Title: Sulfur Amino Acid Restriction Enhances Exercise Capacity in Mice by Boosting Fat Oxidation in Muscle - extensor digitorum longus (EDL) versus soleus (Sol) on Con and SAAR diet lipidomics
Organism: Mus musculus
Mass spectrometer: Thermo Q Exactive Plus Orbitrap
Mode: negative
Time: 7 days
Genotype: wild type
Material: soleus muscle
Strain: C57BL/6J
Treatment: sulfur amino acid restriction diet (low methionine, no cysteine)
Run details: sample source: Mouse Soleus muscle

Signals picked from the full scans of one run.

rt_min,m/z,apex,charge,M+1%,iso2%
12.11,468.150,4.1e5,-,-,-
12.11,477.431,3.0e5,-,-,-
12.11,659.453,2.5e5,-,-,-
12.15,343.220,2.5e5,-,-,-
12.15,436.206,1.9e5,-,-,-
12.15,579.535,1.5e5,-,-,-
12.15,509.494,1.5e5,-,-,-
12.15,504.117,1.4e5,-,-,-
12.15,742.665,1.3e5,-,-,-
12.18,273.135,5.4e5,-,-,-
12.18,919.881,4.4e5,1,64,-
12.18,745.610,3.7e5,-,-,-
12.18,236.105,3.4e5,-,-,-
12.18,423.225,3.0e5,-,-,-
12.18,813.597,2.1e5,-,-,-
12.18,346.283,2.1e5,-,-,-
12.18,463.345,1.9e5,-,-,-
12.18,421.299,1.9e5,-,-,-
12.18,539.504,1.4e5,-,-,-
12.18,381.229,1.1e5,-,-,-
12.18,223.134,1.1e5,-,-,-
12.18,505.228,1.1e5,-,-,-
12.18,656.425,1.1e5,-,-,-
12.18,651.557,1.0e5,-,-,-
12.18,560.447,7.8e4,-,-,-
12.20,451.343,3.2e5,1,28,-
12.20,806.498,1.5e5,1,35,-
12.20,409.369,1.0e5,-,-,-
12.20,725.641,9.8e4,-,-,-
12.20,609.546,9.3e4,-,-,-
12.20,526.252,8.9e4,-,-,-
12.20,575.504,8.0e4,-,-,-
12.20,688.268,7.3e4,-,-,-
12.22,494.401,5.4e5,1,31,-
12.22,671.586,5.3e5,1,41,39
12.22,734.310,3.0e5,1,28,-
12.22,615.443,1.6e5,1,49,-
12.22,859.537,1.2e5,-,-,-
12.22,582.417,1.0e5,-,-,-
12.22,532.139,9.5e4,-,-,-
12.22,421.330,9.3e4,-,-,-
12.22,499.364,7.7e4,-,-,-
12.22,583.420,7.4e4,-,-,-
12.25,795.593,2.3e5,1,63,35
12.25,987.620,1.6e5,1,67,-
12.25,750.305,1.4e5,-,-,-
12.25,621.372,1.1e5,-,-,-
12.25,595.566,9.0e4,-,-,-
12.25,466.309,8.7e4,-,-,-
12.25,383.295,7.2e4,-,-,-
12.25,484.343,7.1e4,-,-,-
12.25,557.397,6.9e4,-,-,-
12.27,295.264,2.7e5,1,23,-
12.27,939.849,2.0e5,-,-,-
12.27,393.299,1.2e5,-,-,-
12.27,232.975,1.0e5,-,-,-
12.27,596.568,8.9e4,-,-,-
12.27,391.283,7.1e4,-,-,-
12.27,793.503,6.7e4,-,-,-
12.29,815.562,5.8e5,1,61,22
12.29,597.564,2.6e5,1,52,-
12.29,221.843,2.2e5,-,-,-
12.29,736.517,1.3e5,-,-,-
12.29,769.572,6.7e4,1,70,-
12.32,790.504,2.4e5,1,48,-
12.32,951.525,1.8e5,1,64,56
12.32,505.463,1.5e5,1,39,-
12.32,701.584,1.4e5,1,51,-
12.32,430.126,1.4e5,-,-,-
12.32,349.268,1.2e5,-,-,-
12.32,600.484,1.1e5,-,-,-
12.32,496.312,9.7e4,-,-,-
12.32,234.976,8.8e4,-,-,-
12.32,913.583,8.0e4,-,-,-
12.32,469.294,7.8e4,-,-,-
12.32,809.518,7.2e4,1,64,-
12.34,537.489,6.1e5,1,40,-
12.34,372.317,5.0e5,-,-,-
12.34,732.294,4.2e5,1,28,-
12.34,413.217,3.0e5,1,25,-
12.34,427.246,1.7e5,1,33,43
12.34,454.265,1.6e5,1,35,-
12.34,369.210,1.6e5,-,-,-
12.34,479.447,1.2e5,1,30,-
12.34,552.111,9.7e4,1,56,107
12.34,359.296,9.1e4,-,-,-
12.34,432.124,9.0e4,-,-,-
12.34,412.221,8.3e4,-,-,-
12.34,726.416,7.6e4,-,-,-
12.34,375.290,7.5e4,-,-,-
12.34,227.093,6.7e4,-,-,-
12.34,300.205,6.7e4,-,-,-
12.36,219.845,3.3e5,-,-,-
12.36,804.519,1.3e5,1,58,-
12.36,640.516,1.1e5,1,38,-
12.36,446.328,8.7e4,-,-,-
12.36,728.413,7.8e4,-,-,-
12.39,570.474,2.8e5,1,37,-
12.39,543.455,2.2e5,1,48,29
12.39,668.321,1.3e5,-,-,-
12.39,589.482,7.3e4,-,-,-
12.39,314.221,6.9e4,-,-,-
12.41,484.306,3.4e5,1,32,-
12.41,577.521,2.9e5,1,43,-
12.41,773.535,1.2e5,1,52,-
12.41,670.317,1.0e5,1,40,-
12.41,639.262,7.7e4,-,-,-
12.43,446.364,4.8e5,1,31,-
12.43,759.568,3.9e5,1,47,13
12.43,383.317,2.9e5,1,23,-
12.43,680.979,6.9e4,-,-,-
12.46,422.320,2.5e5,1,30,29
12.46,820.514,2.1e5,1,53,19
12.46,771.519,1.7e5,1,54,-
12.46,832.514,1.3e5,-,-,-
12.46,283.109,1.2e5,-,-,-
12.46,464.294,9.7e4,-,-,-
12.46,523.510,9.0e4,-,-,-
12.46,670.615,7.9e4,-,-,-
12.48,605.377,1.6e5,1,38,-
12.48,882.529,6.8e4,-,-,-
12.48,690.962,6.7e4,-,-,-
12.51,417.301,2.3e5,1,25,-
12.51,655.422,2.1e5,1,43,-
12.51,816.519,1.8e5,1,51,-
12.51,930.586,1.5e5,1,64,-
12.51,709.433,1.2e5,1,58,-
12.51,449.255,1.0e5,-,-,-
12.53,835.536,2.5e5,-,-,-
12.53,259.816,2.4e5,-,-,-
12.53,997.582,1.3e5,1,52,46
12.53,830.534,1.1e5,-,-,-
12.55,575.236,8.9e4,-,-,-
12.55,430.332,7.7e4,-,-,-
12.55,387.026,7.3e4,-,-,-
12.58,721.504,3.1e5,1,43,-
12.58,365.343,2.6e5,1,24,-
12.58,721.648,2.5e5,1,49,-
12.58,724.622,2.0e5,1,41,-
12.58,364.323,1.1e5,-,-,-
12.58,549.380,7.2e4,-,-,-
12.60,762.531,3.9e5,1,46,12
12.60,411.348,2.2e5,1,24,-
12.60,551.505,1.4e5,1,46,-
12.60,414.302,9.0e4,-,-,-
12.62,434.309,5.3e5,1,28,-
12.62,379.283,3.2e5,1,22,-
12.62,747.567,2.9e5,1,43,-
12.62,860.546,1.6e5,-,-,-
12.62,697.603,1.4e5,-,-,-
12.62,635.563,1.1e5,-,-,-
12.62,458.122,7.9e4,-,-,-
12.62,460.119,7.5e4,-,-,-
12.62,700.606,6.7e4,1,47,-
12.65,975.621,3.7e5,1,64,18
12.65,978.595,3.6e5,1,60,22
12.65,734.311,3.5e5,1,35,-
12.65,846.530,1.4e5,1,54,-
12.65,675.268,9.8e4,-,-,-
12.65,335.296,8.6e4,-,-,-
12.65,648.249,7.8e4,-,-,-
12.65,821.608,7.6e4,-,-,-
12.67,397.332,6.0e5,1,25,-
12.67,521.494,3.6e5,1,42,-
12.67,750.306,1.4e5,1,33,-
12.67,375.291,1.3e5,-,-,-
12.67,665.573,1.2e5,-,-,-
12.67,607.568,1.1e5,1,51,-
12.67,727.601,7.9e4,-,-,-
12.67,737.285,7.7e4,-,-,-
12.67,658.278,6.8e4,-,-,-
12.69,841.578,3.2e5,1,66,-
12.69,251.166,7.8e4,-,-,-
12.72,777.577,5.3e5,1,49,-
12.72,504.349,4.4e5,1,35,-
12.74,774.508,1.7e5,1,58,-
12.77,201.802,2.5e5,-,-,-
12.77,549.416,2.3e5,1,39,-
12.77,829.522,2.1e5,-,-,-
12.77,969.225,1.6e5,1,73,38
12.77,968.224,1.5e5,-,-,-
12.77,418.297,1.4e5,-,-,-
12.77,239.060,1.0e5,-,-,-
12.77,439.416,7.4e4,-,-,-
12.79,223.029,2.4e5,-,-,-
12.79,705.571,1.1e5,1,48,-
12.79,313.079,1.0e5,-,-,-
12.81,732.591,1.9e5,1,47,-
12.81,637.578,1.4e5,1,43,-
12.81,254.249,1.3e5,-,-,-
12.81,850.539,1.2e5,1,55,-
12.81,732.295,1.2e5,-,-,-
12.81,644.242,1.2e5,-,-,-
12.81,323.296,1.1e5,-,-,-
12.84,471.442,7.2e4,-,-,-
12.86,804.518,1.4e5,-,-,-
12.86,991.552,1.3e5,1,67,-
12.86,283.109,7.4e4,-,-,-
12.88,967.553,4.0e5,1,62,22
12.88,841.627,2.0e5,1,36,-
12.88,813.597,1.9e5,-,-,-
12.88,379.358,1.7e5,1,26,-
12.88,519.348,9.9e4,-,-,-
12.88,791.638,7.5e4,-,-,-
12.88,634.296,7.1e4,-,-,-
12.88,435.327,6.8e4,-,-,-
12.91,745.609,2.7e5,-,-,-
12.91,918.547,2.1e5,1,51,-
12.91,812.501,1.4e5,1,53,30
12.91,943.509,1.1e5,1,56,61
12.91,862.595,9.1e4,-,-,-
12.93,664.292,1.0e5,-,-,-
12.93,503.063,9.0e4,-,-,-
12.93,565.520,8.9e4,1,46,-
12.93,870.548,8.0e4,-,-,-
12.93,501.066,7.3e4,3,57,-
12.95,812.545,5.1e5,1,48,18
12.98,550.334,2.2e5,1,57,-
12.98,627.500,2.0e5,1,53,-
12.98,652.287,1.5e5,1,35,-
12.98,648.249,1.5e5,-,-,-
12.98,779.295,1.1e5,-,-,-
12.98,753.451,9.3e4,-,-,-
12.98,623.411,6.7e4,-,-,-
13.00,786.529,4.4e5,1,48,-
13.02,856.511,3.4e5,1,55,15
13.02,938.513,1.1e5,1,59,-
13.02,495.304,7.2e4,-,-,-
13.05,810.529,5.3e5,1,51,-
13.05,737.285,2.0e5,1,37,-
13.05,710.266,1.5e5,-,-,-
13.05,537.380,1.4e5,-,-,-
13.05,328.286,7.0e4,-,-,-
13.05,411.158,6.7e4,-,-,-
13.07,430.332,4.3e5,1,45,-
13.07,535.509,2.3e5,1,30,-
13.07,686.477,1.3e5,-,-,-
13.07,790.633,1.1e5,-,-,-
13.07,776.545,1.0e5,1,43,-
13.09,773.533,4.5e5,1,46,17
13.09,777.633,3.7e5,1,41,-
13.09,510.395,2.9e5,1,41,-
13.09,803.655,2.1e5,1,58,-
13.09,461.363,1.8e5,-,-,-
13.09,521.384,1.6e5,1,43,-
13.09,685.396,1.5e5,-,-,-
13.09,607.567,1.2e5,1,51,-
13.09,437.400,1.1e5,1,37,-
13.09,947.911,1.1e5,-,-,-
13.09,814.601,1.0e5,-,-,-
13.09,975.816,9.8e4,-,-,-
13.09,929.795,9.6e4,-,-,-
13.09,623.562,9.2e4,1,52,-
13.09,651.594,7.9e4,1,53,-
13.09,902.551,7.2e4,-,-,-
13.09,449.361,7.0e4,-,-,-
13.09,901.541,7.0e4,-,-,-
13.09,683.596,6.7e4,-,-,-
13.12,737.538,3.8e5,1,53,45
13.12,821.535,1.8e5,1,44,-
13.12,739.407,1.4e5,1,58,-
13.12,621.583,1.1e5,-,-,-
13.12,919.881,1.1e5,-,-,-
13.12,926.588,8.9e4,-,-,-
13.12,606.554,8.3e4,-,-,-
13.12,989.832,6.8e4,-,-,-
13.12,659.551,6.6e4,-,-,-
13.12,653.573,6.6e4,-,-,-
13.14,944.564,4.1e5,1,55,-
13.14,734.477,3.3e5,-,-,-
13.14,353.343,3.3e5,1,30,-
13.14,687.541,2.7e5,1,51,-
13.14,838.516,2.2e5,1,59,56
13.14,932.601,1.5e5,-,-,-
13.14,487.262,1.3e5,-,-,-
13.14,551.541,1.2e5,-,-,-
13.14,605.551,1.1e5,-,-,-
13.14,732.295,1.0e5,-,-,-
13.14,424.062,9.5e4,-,-,-
13.14,663.639,9.4e4,-,-,-
13.14,687.481,9.0e4,-,-,-
13.14,426.060,8.0e4,-,-,-
13.16,975.944,4.8e5,1,76,32
13.16,826.538,4.6e5,1,53,19
13.16,639.442,4.3e5,-,-,-
13.16,311.115,3.4e5,-,-,-
13.16,519.478,2.6e5,1,38,-
13.16,588.478,2.0e5,1,35,-
13.16,658.277,1.8e5,-,-,-
13.16,675.268,1.6e5,-,-,-
13.16,612.272,1.1e5,-,-,-
13.16,600.330,1.0e5,-,-,-
13.16,781.587,8.4e4,-,-,-
13.16,283.415,7.7e4,-,-,-
13.19,784.492,5.4e5,1,48,15
13.19,825.631,4.9e5,1,33,-
13.19,655.421,4.8e5,1,39,-
13.19,924.573,4.7e5,1,64,-
13.19,967.880,3.8e5,1,72,26
13.19,645.581,2.7e5,-,-,-
13.19,817.569,1.6e5,-,-,-
13.19,449.330,1.5e5,-,-,-
13.19,794.534,1.4e5,1,56,-
13.19,567.536,1.4e5,-,-,-
13.19,540.276,1.3e5,-,-,-
13.19,977.796,1.2e5,-,-,-
13.19,991.938,9.8e4,-,-,-
13.19,396.273,9.0e4,-,-,-
13.19,808.550,9.0e4,-,-,-
13.19,298.943,8.0e4,-,-,-
13.19,617.551,7.8e4,-,-,-
13.19,439.358,7.2e4,-,-,-
13.19,259.119,7.1e4,-,-,-
13.19,865.672,6.9e4,-,-,-
13.19,315.145,6.6e4,-,-,-
13.21,995.786,4.3e5,1,67,-
13.21,750.305,3.9e5,1,31,-
13.21,949.765,3.1e5,1,62,22
13.21,742.987,3.1e5,-,-,-
13.21,475.302,3.1e5,1,29,-
13.21,841.597,2.7e5,1,45,-
13.21,779.591,2.1e5,-,-,-
13.21,472.137,1.7e5,-,-,-
13.21,654.303,1.5e5,-,-,-
13.21,474.134,1.5e5,-,-,-
13.21,407.283,1.4e5,-,-,-
13.21,818.610,1.3e5,-,-,-
13.21,491.377,1.1e5,-,-,-
13.21,369.254,1.1e5,-,-,-
13.21,772.629,9.8e4,-,-,-
13.21,595.567,9.6e4,-,-,-
13.21,211.134,8.5e4,-,-,-
13.21,787.619,8.5e4,-,-,-
13.21,938.554,7.6e4,-,-,-
13.23,744.279,2.5e5,1,51,-
13.23,981.768,2.5e5,1,49,28
13.23,743.001,1.9e5,-,-,-
13.23,773.639,1.9e5,-,-,-
13.23,747.260,1.4e5,-,-,-
13.23,790.614,1.4e5,-,-,-
13.23,805.647,1.1e5,-,-,-
13.23,720.206,9.8e4,-,-,-
13.23,801.548,8.5e4,-,-,-
13.23,941.855,7.5e4,-,-,-
13.23,476.131,7.3e4,-,-,-
13.26,683.607,3.8e5,1,55,-
13.26,367.322,2.5e5,-,-,-
13.26,896.562,1.5e5,1,47,-
13.26,799.608,1.1e5,-,-,-
13.26,312.119,1.1e5,-,-,-
13.26,771.626,1.0e5,-,-,-
13.26,800.544,9.3e4,-,-,-
13.26,815.648,7.8e4,-,-,-
13.26,742.499,7.8e4,-,-,-
13.26,801.636,6.7e4,-,-,-
13.28,479.374,3.7e5,1,33,-
13.28,549.416,2.6e5,1,35,-
13.28,740.501,1.9e5,-,-,-
13.28,742.966,1.4e5,-,-,-
13.28,780.595,9.5e4,-,-,-
13.28,690.508,7.9e4,-,-,-
13.28,531.405,7.5e4,-,-,-
13.30,579.536,5.1e5,1,55,-
13.30,846.549,2.7e5,1,57,-
13.30,493.263,2.3e5,1,49,-
13.30,612.414,1.4e5,-,-,-
13.30,790.516,1.1e5,-,-,-
13.30,844.451,7.1e4,-,-,-
13.30,512.375,7.1e4,-,-,-
13.33,519.348,4.1e5,1,41,-
13.33,968.580,1.1e5,-,-,-
13.33,824.545,1.1e5,1,60,-
13.33,806.609,1.0e5,-,-,-
13.33,579.336,8.9e4,-,-,-
13.33,609.438,8.1e4,-,-,-
13.35,936.576,4.7e5,1,65,16
13.35,667.600,2.8e5,1,49,-
13.35,812.544,2.4e5,1,52,-
13.35,670.574,2.0e5,-,-,-
13.35,611.412,2.0e5,-,-,-
13.35,932.564,9.3e4,-,-,-
13.37,802.561,2.7e5,1,52,-
13.37,842.497,1.5e5,-,-,-
13.37,643.556,1.4e5,1,40,35
13.37,547.509,1.3e5,1,51,-
13.37,920.561,1.1e5,1,62,-
13.40,712.493,6.0e5,1,48,10
13.40,619.568,3.3e5,1,43,14
13.40,749.534,2.1e5,1,51,-
13.42,736.494,4.1e5,1,43,-
13.42,223.028,3.1e5,-,-,-
13.42,787.596,2.5e5,1,60,-
13.42,891.549,2.2e5,1,50,-
13.42,612.521,2.0e5,1,38,-
13.42,826.560,1.7e5,1,50,-
13.42,521.494,1.6e5,-,-,-
13.42,585.503,1.6e5,1,36,-
13.42,946.534,1.5e5,1,56,-
13.42,239.060,9.3e4,-,-,-
13.42,875.567,8.7e4,-,-,-
